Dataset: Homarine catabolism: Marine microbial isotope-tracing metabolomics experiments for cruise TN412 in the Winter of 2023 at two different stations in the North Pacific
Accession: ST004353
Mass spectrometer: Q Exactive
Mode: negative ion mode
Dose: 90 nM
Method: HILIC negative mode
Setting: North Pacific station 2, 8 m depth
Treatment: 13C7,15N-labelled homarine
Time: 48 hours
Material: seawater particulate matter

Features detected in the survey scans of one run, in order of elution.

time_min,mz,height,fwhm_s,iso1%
9.21,84.027,5.2e4,29,-
9.21,78.966,4.2e4,46,-
9.21,94.004,4.1e4,9,-
9.23,253.093,1.6e5,13,-
9.23,138.022,6.2e4,9,-
9.23,184.007,5.7e4,23,-
9.23,151.062,4.6e4,7,-
9.24,74.993,1.7e5,40,-
9.24,335.017,5.4e4,8,-
9.24,188.057,4.9e4,28,-
9.26,163.896,1.4e5,7,-
9.26,165.894,1.4e5,6,-
9.26,196.062,3.9e4,16,-
9.27,140.965,5.8e4,27,-
9.27,292.846,5.7e4,9,-
9.27,333.020,5.4e4,9,-
9.27,332.838,4.0e4,7,-
9.29,226.873,6.1e4,14,-
9.29,224.875,5.8e4,6,-
9.29,290.847,5.6e4,6,-
9.32,138.019,8.9e4,10,-
9.32,61.004,7.6e4,10,-
9.35,61.017,4.4e5,20,-
9.35,61.036,7.2e4,11,-
9.37,151.025,1.6e5,19,-
9.37,214.080,1.4e5,73,-
9.37,301.683,8.7e4,29,-
9.37,152.046,7.5e4,18,-
9.38,65.997,4.2e5,6,-
9.38,122.035,4.2e5,7,-
9.38,111.055,4.1e5,7,-
9.38,124.051,3.7e5,9,-
9.38,138.066,3.3e5,5,-
9.38,107.024,3.3e5,7,-
9.38,108.019,2.9e5,6,-
9.38,125.035,2.4e5,4,-
9.38,134.071,2.4e5,5,-
9.38,97.040,2.3e5,5,-
9.38,149.046,2.3e5,7,-
9.38,98.024,2.0e5,4,-
9.38,67.029,2.0e5,5,-
9.38,76.987,2.0e5,4,-
9.38,69.008,1.8e5,18,-
9.38,108.056,1.8e5,8,-
9.38,116.024,1.7e5,15,-
9.38,74.024,1.6e5,66,-
9.38,137.035,1.5e5,12,-
9.38,111.019,1.5e5,17,-
9.38,104.024,1.5e5,8,-
9.38,114.019,1.4e5,13,-
9.38,107.037,1.2e5,18,-
9.38,160.051,1.2e5,8,-
9.38,113.035,1.2e5,10,-
9.38,100.039,1.1e5,30,-
9.38,94.029,9.9e4,14,-
9.38,96.008,9.9e4,8,-
9.38,80.954,8.9e4,18,-
9.38,152.995,8.5e4,12,-
9.38,492.545,8.2e4,18,-
9.38,138.030,8.2e4,20,-
9.38,181.842,7.3e4,19,-
9.38,203.093,6.8e4,17,-
9.38,72.008,6.1e4,14,-
9.40,121.051,4.0e5,32,-
9.40,388.639,1.3e5,19,-
9.40,141.922,5.7e4,5,-
9.41,302.683,3.0e5,31,-
9.41,300.685,1.2e5,25,-
9.41,118.910,9.7e4,22,-
9.41,156.056,7.1e4,8,-
9.41,135.030,5.3e4,5,-
9.41,212.132,4.9e4,24,-
9.43,80.964,4.0e5,96,-
9.43,254.882,3.4e5,20,-
9.43,252.884,3.3e5,17,-
9.43,160.842,2.2e5,16,-
9.43,101.060,1.5e5,5,-
9.43,158.844,1.4e5,15,-
9.43,386.641,1.2e5,17,-
9.43,80.902,1.0e5,13,-
9.43,490.547,9.3e4,18,-
9.43,288.729,7.5e4,14,-
9.43,282.735,6.7e4,17,-
9.44,308.676,1.5e5,30,-
9.44,208.110,1.3e5,17,-
9.44,80.877,1.1e5,12,-
9.44,120.908,1.1e5,21,-
9.44,80.929,1.0e5,16,-
9.44,78.931,8.0e4,18,-
9.44,63.999,7.8e4,57,-
9.44,78.881,7.7e4,10,-
9.44,78.954,7.3e4,9,-
9.46,115.075,2.1e5,131,-
9.46,265.922,1.9e5,11,-
9.46,214.081,1.6e5,45,-
9.46,390.637,1.1e5,12,-
9.47,256.910,7.3e4,7,-
9.49,156.997,1.2e5,8,-
9.49,303.681,1.1e5,24,-
9.49,147.030,6.0e4,14,-
9.49,212.016,4.6e4,5,-
9.50,286.731,2.0e5,14,-
9.50,162.840,1.4e5,16,-
9.50,143.920,6.3e4,19,-
9.52,218.896,8.7e4,18,-
9.52,245.808,8.4e4,14,-
9.52,258.908,7.3e4,10,-
9.52,150.030,4.8e4,7,-
9.54,260.741,3.2e5,13,-
9.54,284.733,2.0e5,16,-
9.54,93.008,1.7e5,8,-
9.54,61.027,9.3e4,22,-
9.54,267.920,8.8e4,13,-
9.54,164.082,7.0e4,8,-
9.54,138.019,5.8e4,26,-
9.55,80.902,7.2e4,7,-
9.57,150.066,4.0e5,7,-
9.57,96.056,2.0e5,6,-
9.57,61.115,2.0e5,31,-
9.57,76.987,1.2e5,11,-
9.57,161.083,1.1e5,18,-
9.57,305.680,8.8e4,29,-
9.57,298.686,8.5e4,14,-
9.57,263.924,8.2e4,14,-
9.57,140.046,8.1e4,11,-
9.57,215.009,7.4e4,21,-
9.57,176.082,7.3e4,8,-
9.57,142.040,6.0e4,17,-
9.58,147.067,4.0e5,6,-
9.58,173.083,3.8e5,5,-
9.58,175.062,3.7e5,4,-
9.58,188.939,3.7e5,4,-
9.58,90.009,3.5e5,5,-
9.58,122.035,3.5e5,6,-
9.58,200.094,3.2e5,5,-
9.58,186.078,3.2e5,7,-
9.58,162.066,3.0e5,6,-
9.58,198.078,3.0e5,4,-
9.58,95.024,2.7e5,6,-
9.58,146.071,2.6e5,5,-
9.58,172.062,2.6e5,5,-
9.58,189.078,2.5e5,6,-
9.58,144.056,2.5e5,5,-
9.58,135.067,2.5e5,7,-
9.58,177.077,2.4e5,9,-
9.58,294.689,2.4e5,7,-
9.58,296.687,2.2e5,5,-
9.58,202.073,2.1e5,6,-
9.58,158.046,1.9e5,6,-
9.58,201.078,1.9e5,4,-
9.58,161.046,1.8e5,7,-
9.58,225.089,1.7e5,7,-
9.58,187.062,1.7e5,4,-
9.58,160.051,1.7e5,4,-
9.58,119.024,1.6e5,8,-
9.58,104.024,1.6e5,6,-
9.58,135.055,1.6e5,10,-
9.58,133.040,1.5e5,7,-
9.58,214.081,1.5e5,39,-
9.58,184.062,1.5e5,4,-
9.58,216.089,1.4e5,9,-
9.58,191.093,1.3e5,10,-
9.58,174.078,1.2e5,15,-
9.58,210.078,1.2e5,19,-
9.58,183.067,1.2e5,8,-
9.58,84.019,1.1e5,9,-
9.58,143.035,9.1e4,9,-
9.58,156.942,7.0e4,31,-
9.58,123.978,4.3e4,18,-
9.58,227.105,4.3e4,7,-
9.60,123.933,4.1e4,7,-
9.61,304.680,3.9e5,31,-
9.61,306.678,3.0e5,33,14
9.61,412.148,8.0e4,14,-
9.61,210.059,7.2e4,21,-
9.61,222.817,6.9e4,24,-
9.61,288.789,6.6e4,8,-
9.61,115.039,5.2e4,38,-
9.61,124.001,4.4e4,5,-
9.65,226.873,8.0e4,13,-
9.65,224.875,7.0e4,14,-
9.66,159.067,3.9e5,5,-
9.66,122.035,3.3e5,5,-
9.66,147.067,3.1e5,4,-
9.66,111.055,2.9e5,5,-
9.66,95.024,2.8e5,5,-
9.66,186.078,2.5e5,5,-
9.66,175.062,2.4e5,5,-
9.66,90.009,2.4e5,5,-
9.66,121.040,2.3e5,5,-
9.66,144.056,2.2e5,4,-
9.66,134.071,2.1e5,5,-
9.66,116.024,1.8e5,5,-
9.66,146.035,1.7e5,4,-
9.66,187.062,1.6e5,4,-
9.66,119.060,1.5e5,5,-
9.66,190.073,1.5e5,9,-
9.66,162.078,1.1e5,7,-
9.66,146.054,1.0e5,10,-
9.66,127.050,8.7e4,4,-
9.66,113.035,8.6e4,14,-
9.66,123.019,8.4e4,10,-
9.66,98.035,7.8e4,5,-
9.66,122.071,7.5e4,11,-
9.66,139.050,7.4e4,10,-
9.66,164.082,7.3e4,5,-
9.66,292.845,6.7e4,7,-
9.66,84.027,5.0e4,9,-
9.66,215.068,5.0e4,7,-
9.68,99.019,1.3e5,22,-
9.68,290.848,4.2e4,7,-
9.69,150.030,5.0e4,5,-
9.72,114.055,1.2e5,10,-
9.72,165.894,1.0e5,20,-
9.72,330.841,4.0e4,6,-
9.74,163.896,1.3e5,16,-
9.74,75.993,4.2e4,36,-
9.75,211.912,5.6e4,30,-
9.75,332.838,5.3e4,9,-
9.77,87.044,2.7e5,77,-
9.79,164.898,4.1e4,15,-
9.79,103.998,4.1e4,36,-
9.80,96.984,4.1e4,28,-
9.82,294.904,1.8e5,19,-
9.82,282.084,5.9e4,13,-
9.82,61.037,4.1e4,17,-
9.83,180.957,9.4e4,22,-
9.85,61.004,6.6e4,12,-
9.85,377.983,4.1e4,11,-
9.86,228.932,3.0e5,19,-
9.86,334.897,1.7e5,12,-
9.86,312.902,8.3e4,9,-
9.86,154.947,5.6e4,14,-
9.86,206.046,5.3e4,31,-
9.86,312.012,4.9e4,18,-
9.86,176.983,4.6e4,15,-
9.88,116.927,1.8e5,21,-
9.88,94.029,8.2e4,18,-
9.88,117.045,4.5e4,12,-
9.88,418.866,4.4e4,12,-
9.89,162.959,3.1e5,22,-
9.89,74.993,2.8e5,64,-
9.89,90.970,2.7e5,87,-
9.89,400.868,1.2e5,18,-
9.89,172.957,9.6e4,17,-
9.89,246.930,8.3e4,14,-
9.89,212.236,5.1e4,17,-
9.89,440.860,4.9e4,13,-
9.89,194.905,4.4e4,23,-
9.89,283.637,4.0e4,52,-
9.89,222.915,3.9e4,19,-
9.91,159.067,3.5e5,5,-
9.91,108.019,2.4e5,4,-
9.91,173.082,2.3e5,4,-
9.91,166.957,2.2e5,4,-
9.91,200.094,1.7e5,4,-
9.91,61.001,1.6e5,5,-
9.91,135.067,1.5e5,6,-
9.91,160.062,1.4e5,5,-
9.91,134.071,1.4e5,7,-
9.91,144.974,1.1e5,18,-
9.91,161.046,1.1e5,8,-
9.91,165.077,1.1e5,5,-
9.91,152.046,1.0e5,9,-
9.91,216.089,1.0e5,5,-
9.91,114.019,1.0e5,7,-
9.91,140.965,9.9e4,20,-
9.91,138.030,7.5e4,10,-
9.91,94.040,7.5e4,6,-
9.91,158.046,7.4e4,8,-
9.91,164.046,6.8e4,12,-
9.91,123.019,5.5e4,8,-
9.91,242.104,5.4e4,12,-
9.91,268.925,4.6e4,16,-
9.91,171.138,4.0e4,24,-
9.92,127.050,5.9e4,5,-
9.92,188.057,5.5e4,12,-
9.95,61.017,2.8e5,6,-
9.95,76.990,6.1e4,12,-
9.95,61.027,6.0e4,17,-
9.97,414.163,2.1e5,14,23
9.97,135.030,6.5e4,14,-
9.97,94.004,6.4e4,11,-
9.97,76.987,6.2e4,23,-
9.97,228.089,6.0e4,17,-
9.97,151.062,5.4e4,10,-
9.97,146.054,5.1e4,14,-
9.99,260.731,4.1e4,6,-
10.00,96.976,1.1e5,45,-
10.00,101.023,4.7e4,28,-
10.02,214.783,8.2e4,10,-
10.02,180.925,8.2e4,8,-
10.03,216.780,6.8e4,10,-
10.03,246.898,5.7e4,7,-
10.06,152.995,1.6e5,10,-
10.08,198.892,4.5e4,8,-
10.08,118.951,4.1e4,15,-
10.09,180.066,6.3e4,12,-
10.11,253.093,1.7e5,13,-
10.12,91.021,2.1e5,67,-
10.12,121.028,9.6e4,12,-
10.14,167.836,4.0e4,19,-
10.15,136.891,2.4e5,39,-
10.15,168.835,1.8e5,20,-
10.15,291.067,7.8e4,14,-
10.15,61.027,6.4e4,12,-
10.15,333.020,4.2e4,12,-
10.17,128.891,2.6e5,4,-
10.17,119.946,7.7e4,23,-
10.17,169.833,4.6e4,31,-
10.18,170.833,2.5e5,23,-
10.18,289.070,2.2e5,14,-
10.18,172.829,1.5e5,24,-
10.18,135.894,9.2e4,29,-
10.18,141.001,7.7e4,30,-
10.18,165.019,4.5e4,25,-
10.20,237.089,5.3e4,8,-
10.21,150.066,4.1e5,4,-
10.21,74.961,3.9e5,28,-
10.21,173.083,3.5e5,4,-
10.21,162.067,3.3e5,4,-
10.21,186.078,3.1e5,5,-
10.21,177.078,3.0e5,4,-
10.21,108.019,2.9e5,5,-
10.21,110.035,2.8e5,24,-
10.21,149.046,2.7e5,5,-
10.21,200.094,2.7e5,5,-
10.21,189.078,2.6e5,4,-
10.21,172.062,2.5e5,4,-
10.21,135.067,2.5e5,4,-
10.21,119.024,2.4e5,4,-
10.21,144.056,2.2e5,6,-
10.21,146.071,2.2e5,4,-
10.21,121.040,2.1e5,5,-
10.21,84.019,2.0e5,5,-
10.21,202.073,2.0e5,4,-
10.21,133.040,2.0e5,4,-
10.21,160.051,1.9e5,4,-
10.21,116.024,1.9e5,7,-
10.21,160.062,1.9e5,4,-
10.21,179.057,1.8e5,5,-
10.21,161.046,1.8e5,4,-
10.21,108.056,1.8e5,4,-
10.21,184.062,1.8e5,4,-
10.21,134.071,1.7e5,4,-
10.21,132.867,1.7e5,6,-
10.21,198.078,1.6e5,10,-
10.21,201.078,1.5e5,4,-
10.21,76.958,1.4e5,16,-
10.21,161.082,1.4e5,5,-
10.21,225.089,1.4e5,5,-
10.21,216.089,1.4e5,4,-
10.21,151.062,1.3e5,5,-
10.21,173.046,1.3e5,5,-
10.21,89.013,1.2e5,9,-
10.21,190.073,1.2e5,4,-
10.21,158.072,1.2e5,4,-
10.21,166.061,1.2e5,5,-
10.21,104.024,1.2e5,5,-
10.21,210.078,1.2e5,4,-
10.21,228.089,1.2e5,4,-
10.21,183.067,1.2e5,4,-
10.21,174.078,1.1e5,4,-
10.21,158.046,1.1e5,5,-
10.21,178.061,1.1e5,4,-
10.21,185.083,1.1e5,4,-
10.21,204.088,1.0e5,6,-
10.21,120.019,9.5e4,4,-
10.21,193.073,9.4e4,7,-
10.21,134.864,9.4e4,5,-
10.21,139.050,9.3e4,8,-
10.21,123.019,9.1e4,5,-
10.21,138.030,9.0e4,8,-
10.21,162.078,9.0e4,10,-
10.21,156.056,8.7e4,10,-
10.21,200.058,8.4e4,4,-
10.21,143.035,8.1e4,4,-
10.21,191.057,8.1e4,6,-
10.21,174.067,8.0e4,20,-
10.21,169.051,7.6e4,6,-
10.21,188.093,7.6e4,5,-
10.21,203.093,7.4e4,5,-
10.21,115.029,7.0e4,5,-
10.21,242.104,6.9e4,12,-
10.21,117.045,6.8e4,5,-
10.21,142.040,6.6e4,18,-
10.21,151.050,6.5e4,4,-
10.21,98.035,6.5e4,10,-
10.21,199.073,6.3e4,5,-
10.21,96.008,6.1e4,41,-
10.21,155.036,6.0e4,9,-
10.21,150.030,6.0e4,11,-
10.21,135.030,5.8e4,17,-
10.21,127.050,5.8e4,13,-
10.21,95.060,5.5e4,15,-
10.21,112.039,4.0e4,14,-
10.23,184.927,1.0e5,7,-
10.24,215.033,2.1e5,12,-
10.24,210.931,2.1e5,18,-
10.24,187.097,2.1e5,8,-
